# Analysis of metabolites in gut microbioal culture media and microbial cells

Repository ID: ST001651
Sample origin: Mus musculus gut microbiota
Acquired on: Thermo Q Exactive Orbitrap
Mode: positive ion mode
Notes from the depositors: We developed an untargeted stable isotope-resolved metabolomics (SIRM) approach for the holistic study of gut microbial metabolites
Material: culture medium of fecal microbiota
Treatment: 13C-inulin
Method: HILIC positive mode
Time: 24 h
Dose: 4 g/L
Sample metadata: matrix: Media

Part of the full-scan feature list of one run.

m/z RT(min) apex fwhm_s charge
288.0747 4.81 1.3e6 7 -
243.0429 4.81 1.3e6 7 -
281.1238 4.81 1.3e6 7 -
187.0533 4.81 1.2e6 11 -
394.1963 4.81 1.2e6 10 -
224.0768 4.81 1.2e6 16 -
193.0640 4.81 1.2e6 7 -
428.2313 4.81 1.2e6 9 -
252.1181 4.81 1.0e6 9 -
249.1083 4.81 9.9e5 7 -
268.0666 4.81 9.7e5 11 -
487.2398 4.81 9.7e5 9 -
439.2174 4.81 9.0e5 11 -
208.0635 4.81 8.9e5 9 -
181.1081 4.81 8.6e5 37 -
162.0218 4.81 8.5e5 13 -
593.3313 4.81 8.2e5 10 -
571.2707 4.83 7.8e6 10 1
214.1093 4.83 7.3e6 7 -
221.0915 4.83 6.7e6 7 -
156.0653 4.83 6.5e6 7 -
146.0810 4.83 6.5e6 7 -
146.0269 4.83 5.6e6 10 -
205.1179 4.83 5.3e6 14 1
342.1852 4.83 4.9e6 7 -
300.1183 4.83 4.8e6 9 1
212.1025 4.83 4.4e6 31 1
176.0916 4.83 4.3e6 10 1
241.0749 4.83 4.3e6 10 -
246.1443 4.83 3.7e6 19 1
414.2519 4.83 3.7e6 10 -
150.0855 4.83 3.7e6 9 -
158.0810 4.83 3.2e6 10 -
325.1781 4.83 2.8e6 10 -
152.1011 4.83 2.7e6 9 -
185.0918 4.83 2.6e6 9 -
212.0484 4.83 2.5e6 7 -
174.0759 4.83 2.5e6 9 -
326.1151 4.83 2.5e6 7 -
227.1134 4.83 2.5e6 10 -
